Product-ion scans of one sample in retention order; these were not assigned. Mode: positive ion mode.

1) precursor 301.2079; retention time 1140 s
#mass/charge, Int.
102.0745, 3
118.9275, 3
129.9754, 4
154.0442, 3
173.1335, 3
177.1106, 4
199.0552, 3
220.7851, 3
228.9898, 3
230.1870, 3
239.0489, 3
252.8787, 3
254.9529, 3
258.9376, 3
276.7230, 3
278.3444, 3
279.9139, 3
284.7631, 2
286.3169, 3
298.1498, 3
299.2161, 4
301.2087, 100

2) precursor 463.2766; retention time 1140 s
#mass/charge, Int.
117.9117, 9
122.0559, 7
166.0912, 7
177.0894, 8
237.1142, 7
261.1393, 7
355.2209, 20
357.2237, 7
363.1768, 9
374.2173, 7
375.1959, 10
381.1720, 8
393.2082, 10
393.2472, 9
393.2969, 10
394.2650, 10
395.6771, 7
400.6971, 8
408.0574, 8
461.2701, 10
461.4038, 8
463.2768, 100

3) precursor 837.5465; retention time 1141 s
#mass/charge, Int.
164.1092, 9
173.0752, 10
249.1672, 9
250.1733, 37
261.1197, 16
264.1558, 10
266.1725, 15
301.2100, 9
353.2604, 9
359.1824, 9
377.2690, 9
386.2363, 9
408.3120, 22
409.3064, 25
449.3624, 9
451.3227, 9
453.3340, 9
455.2997, 20
456.3215, 15
573.5104, 9
778.7142, 10
837.5496, 100

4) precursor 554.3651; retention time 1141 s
#mass/charge, Int.
173.0757, 15
270.2815, 7
301.2085, 100
302.2107, 9
466.3800, 5
526.5353, 4
550.6824, 5
551.2692, 5
551.3438, 5
551.6314, 5
554.3675, 18

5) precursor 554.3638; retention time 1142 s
#mass/charge, Int.
123.8638, 5
173.0792, 14
216.1787, 5
225.0559, 6
232.1213, 5
268.0878, 5
268.2704, 5
271.1500, 6
277.1742, 5
292.8748, 5
301.2101, 100
302.2189, 11
334.9522, 5
351.1677, 6
362.0407, 5
408.4445, 5
417.2442, 5
473.5350, 5
527.9854, 5
551.6262, 9
552.2477, 5
552.2763, 10

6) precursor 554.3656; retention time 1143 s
#mass/charge, Int.
107.9504, 9
131.1676, 9
172.1196, 8
173.0798, 16
217.1011, 8
246.0332, 9
277.6950, 9
301.2097, 83
302.2126, 14
311.2852, 9
313.2985, 8
325.2114, 9
352.9832, 9
463.3651, 8
513.3627, 9
536.3746, 8
537.2290, 16
550.6238, 10
551.3786, 10
552.2830, 9
552.3205, 12
554.3696, 100

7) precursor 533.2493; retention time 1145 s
#mass/charge, Int.
250.1793, 6
354.2063, 4
366.1610, 4
456.2278, 4
463.2882, 4
473.2313, 5
474.2495, 4
476.2167, 6
477.2647, 7
487.2497, 5
489.2255, 4
489.3580, 5
492.7124, 4
500.2203, 9
501.2222, 6
515.2435, 36
516.2413, 11
517.2499, 5
518.2241, 4
530.3810, 7
531.3959, 6
533.2548, 100

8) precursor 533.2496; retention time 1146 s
#mass/charge, Int.
224.1311, 5
251.1540, 5
251.2014, 5
320.7396, 5
456.2239, 8
467.3356, 5
471.2493, 6
476.2426, 6
476.9102, 6
477.2220, 6
485.1906, 7
486.1985, 5
487.2525, 7
488.2562, 9
500.2193, 15
505.2594, 10
506.2694, 6
515.2413, 41
516.2435, 18
518.2493, 6
531.3730, 6
533.2537, 100

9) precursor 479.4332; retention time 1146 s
#mass/charge, Int.
104.0325, 11
125.1044, 9
158.9618, 9
217.1122, 13
225.1427, 17
321.3233, 21
344.1499, 11
366.3058, 10
413.6537, 9
421.3627, 14
427.9388, 10
441.2899, 12
443.3838, 9
461.2373, 10
461.4258, 52
462.4307, 20
469.4463, 10
477.2493, 9
477.2949, 19
477.3955, 14
477.4381, 11
479.4377, 100

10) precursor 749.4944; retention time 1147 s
#mass/charge, Int.
137.0724, 8
217.1028, 15
221.1021, 7
226.9595, 7
261.1293, 8
265.9659, 7
288.1119, 7
301.2066, 7
315.1642, 8
319.1660, 9
362.9261, 11
413.2193, 7
425.0533, 7
430.9332, 8
470.2746, 7
482.1359, 7
589.5546, 8
746.4246, 7
746.5668, 10
747.4418, 12
747.7135, 10
749.4990, 100

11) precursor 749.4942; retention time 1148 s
#mass/charge, Int.
158.9635, 9
173.0947, 8
183.9352, 8
194.0693, 10
226.9429, 9
229.1892, 8
265.9556, 10
297.1377, 8
366.1804, 10
430.9121, 9
458.9835, 8
488.3708, 9
541.8177, 9
590.5188, 8
611.7551, 8
612.1785, 9
614.5002, 10
703.2990, 9
708.6243, 8
736.6317, 8
746.5729, 12
749.4998, 100

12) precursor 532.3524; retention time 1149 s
#mass/charge, Int.
149.0173, 5
210.1117, 5
226.9521, 6
276.1578, 5
297.9513, 5
314.2324, 5
383.2353, 5
393.2234, 7
395.7177, 5
463.3217, 5
487.1180, 5
495.2830, 6
496.3111, 7
498.8995, 6
515.2454, 16
516.2523, 6
517.2611, 7
518.2711, 5
529.3868, 12
530.3662, 8
530.3947, 9
532.3574, 100

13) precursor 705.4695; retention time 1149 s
#mass/charge, Int.
107.9668, 6
158.9629, 10
217.1030, 11
226.9523, 29
257.0234, 6
294.9336, 6
337.1451, 6
362.9232, 17
389.2473, 6
430.9097, 15
461.2163, 6
469.9255, 6
553.4663, 7
554.8813, 7
560.5263, 6
582.7336, 6
634.8601, 9
635.5021, 8
636.1998, 6
702.6024, 6
703.4581, 6
705.4760, 100

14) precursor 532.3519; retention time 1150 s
#mass/charge, Int.
111.8457, 3
133.1031, 3
173.0739, 2
195.1441, 2
226.9494, 5
293.1988, 3
327.2324, 4
358.2527, 3
358.9877, 2
463.1998, 8
471.2039, 2
471.3681, 3
515.3668, 2
516.2559, 3
521.3717, 4
521.5073, 3
522.3712, 3
529.3752, 10
529.8569, 3
530.3689, 6
530.4717, 3
532.3575, 100

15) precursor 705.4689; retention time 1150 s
#mass/charge, Int.
158.9631, 9
217.1033, 6
226.9465, 19
263.2609, 7
265.9621, 9
330.1291, 8
345.1002, 6
371.1641, 6
423.2751, 8
430.9110, 22
431.9055, 6
445.2893, 6
466.2486, 7
498.9021, 12
502.2130, 6
512.9297, 6
638.9494, 6
687.6168, 7
696.4653, 7
702.9303, 7
703.5356, 9
705.4738, 100

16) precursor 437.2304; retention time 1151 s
#mass/charge, Int.
101.0379, 7
101.0799, 9
154.1856, 8
165.1646, 9
188.9931, 11
296.3083, 9
298.2953, 8
299.1794, 10
301.2058, 8
304.9874, 8
327.2100, 8
336.1703, 8
339.1767, 10
340.3416, 9
357.3506, 9
358.3717, 10
371.1609, 12
372.9800, 8
413.4278, 8
421.3575, 8
435.2546, 8
437.2354, 100

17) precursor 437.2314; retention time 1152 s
#mass/charge, Int.
150.0300, 8
185.8923, 10
193.0894, 9
220.1123, 11
269.0475, 13
320.8687, 8
337.1190, 8
349.0679, 8
357.3586, 17
358.3546, 8
363.2845, 10
368.9589, 9
371.1563, 18
375.3826, 9
389.3382, 11
404.8170, 8
417.9526, 10
435.2270, 17
435.2650, 9
435.3067, 15
435.3627, 12
437.2372, 100

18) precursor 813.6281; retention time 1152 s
#mass/charge, Int.
188.9631, 8
217.1039, 6
226.9490, 6
261.1331, 7
301.8086, 6
311.2060, 6
327.2253, 100
328.2292, 32
330.2378, 6
332.1212, 6
333.9809, 6
452.3226, 6
483.3834, 6
493.2350, 6
667.1666, 7
748.5073, 7
771.0468, 6
810.4304, 6
810.5032, 8
811.6805, 7
811.7487, 8
813.6291, 18

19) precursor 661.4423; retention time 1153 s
#mass/charge, Int.
154.9204, 5
173.0791, 6
174.0781, 4
175.0353, 4
175.0643, 4
217.1051, 7
252.8763, 4
259.1754, 5
301.2794, 4
327.2155, 5
357.1608, 4
360.1574, 4
386.2610, 5
402.3016, 4
445.7637, 4
485.9812, 6
518.3664, 5
528.2509, 4
657.9085, 5
658.6439, 5
659.5134, 8
661.4491, 100

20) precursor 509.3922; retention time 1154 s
#mass/charge, Int.
173.0791, 44
207.1765, 41
212.1564, 40
249.1334, 50
253.2848, 45
257.2629, 49
331.1893, 39
373.1566, 44
384.0775, 42
409.3780, 53
419.3856, 48
438.2527, 52
438.8488, 39
439.2366, 59
441.2855, 49
442.3163, 43
450.3911, 48
506.4276, 48
506.4634, 45
507.3367, 52
507.3982, 60
507.4389, 100

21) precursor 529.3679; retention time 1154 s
#mass/charge, Int.
177.0396, 9
189.1079, 7
194.1138, 8
197.1649, 8
202.8251, 9
210.1147, 10
215.7635, 9
226.9480, 9
259.1671, 7
259.9162, 7
265.8668, 7
327.2269, 15
357.1458, 7
393.2169, 7
463.1959, 15
464.1980, 12
477.2846, 7
499.0775, 8
511.4024, 7
512.4371, 15
527.4022, 11
529.3727, 100

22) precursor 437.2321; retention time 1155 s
#mass/charge, Int.
132.9835, 8
142.0379, 7
149.0269, 8
173.0709, 7
217.0984, 6
271.0351, 7
289.1905, 7
320.8571, 8
321.3315, 9
327.2237, 8
339.3400, 6
348.2308, 7
357.3611, 8
358.3576, 15
371.3742, 7
397.2431, 7
422.3509, 8
422.4311, 7
435.2241, 7
435.2907, 11
435.3469, 11
437.2375, 100

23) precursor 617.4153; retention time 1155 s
#mass/charge, Int.
133.0822, 8
172.1192, 9
185.0786, 9
194.8768, 8
217.1069, 30
218.1025, 8
337.1428, 8
372.2722, 8
373.2752, 8
471.2764, 7
484.9455, 9
536.4886, 7
539.2333, 10
565.2950, 8
571.4262, 10
614.3884, 8
614.5932, 9
615.1558, 14
615.2426, 17
615.5337, 14
615.5783, 9
617.4196, 100

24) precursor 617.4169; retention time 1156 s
#mass/charge, Int.
129.9880, 11
130.9875, 6
136.1072, 6
174.0754, 7
217.1084, 15
313.3580, 7
338.1252, 6
339.2570, 6
340.0493, 6
343.1504, 6
414.9990, 6
462.0545, 5
497.3315, 7
540.9609, 6
547.4845, 7
565.7974, 6
578.7239, 6
614.3864, 6
615.4133, 8
615.4631, 8
615.5503, 8
617.4206, 100

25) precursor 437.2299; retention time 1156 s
#mass/charge, Int.
196.8799, 8
218.1115, 8
283.8846, 8
297.3024, 6
300.2369, 6
309.2949, 8
310.3003, 6
337.1999, 8
357.4353, 7
359.3419, 6
371.1636, 20
374.9772, 8
376.0070, 6
382.2852, 6
416.2894, 8
419.3202, 7
421.3196, 7
421.3680, 7
428.6847, 7
434.3244, 7
435.3403, 10
437.2358, 100

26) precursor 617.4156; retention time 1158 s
#mass/charge, Int.
147.1236, 6
158.9647, 6
173.0685, 6
217.1019, 10
217.1252, 7
281.1483, 7
337.1418, 5
343.1507, 6
386.1869, 5
447.2907, 6
458.4980, 6
488.7100, 6
502.2264, 6
530.1376, 5
544.2950, 6
614.3464, 8
614.4974, 5
615.1868, 6
615.3325, 6
615.5011, 7
615.5783, 11
617.4221, 100

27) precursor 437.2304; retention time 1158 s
#mass/charge, Int.
97.0508, 7
180.1731, 8
217.1046, 6
289.9497, 7
301.1375, 7
305.1995, 10
321.1609, 7
333.3663, 7
339.9543, 6
343.1765, 6
350.1767, 6
357.3508, 11
371.1546, 16
395.9241, 7
396.3915, 7
413.0070, 7
421.3628, 8
425.3127, 8
434.3079, 10
435.2066, 7
435.3357, 11
437.2359, 100

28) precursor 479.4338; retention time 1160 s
#mass/charge, Int.
151.1535, 5
217.1023, 7
225.1415, 11
272.2133, 6
319.3125, 6
321.3311, 21
355.6544, 6
365.3282, 6
386.3591, 6
409.3103, 6
421.3569, 7
425.2979, 6
439.2855, 7
441.2947, 21
442.3029, 9
461.4308, 29
462.4305, 12
463.4291, 7
476.3258, 11
477.3029, 10
477.3916, 76
479.4374, 100

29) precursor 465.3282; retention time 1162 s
#mass/charge, Int.
96.9017, 9
109.1031, 8
119.0819, 6
123.1150, 7
137.1339, 6
141.0696, 6
161.1300, 9
191.1855, 20
232.9863, 6
256.8958, 6
313.2030, 7
317.3129, 6
323.1504, 6
329.2289, 7
357.1644, 7
373.6872, 6
394.2054, 7
428.2562, 6
447.4418, 6
457.5264, 7
463.2302, 6
465.3329, 100

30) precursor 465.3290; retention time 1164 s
#mass/charge, Int.
105.0747, 8
127.0406, 11
137.1310, 8
191.1757, 13
193.9504, 13
226.9495, 14
237.1673, 8
251.1326, 8
280.1782, 8
287.8289, 8
318.2465, 10
339.1842, 8
371.2103, 8
409.3855, 16
436.9501, 8
445.3568, 8
446.0374, 8
462.3462, 8
463.2958, 12
463.3479, 13
463.7595, 10
465.3348, 100

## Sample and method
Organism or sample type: Peltigera hymenina (lichen)
Acquired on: maXis
Study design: Surface scrapes from 110 spots of a single Peltigera lichen piece were extracted and analysed by LC-MS/MS to map small molecules and assign them to the microbial producers. The runs are spatial samples of one specimen, with no treatment groups.
Material: lichen surface scrape
Extract: 50:50 acetonitrile/water
Method: UHPLC C18, Maxis Q-TOF, positive ESI
Data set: Peltigera sp Lichen Average Surface Scrape
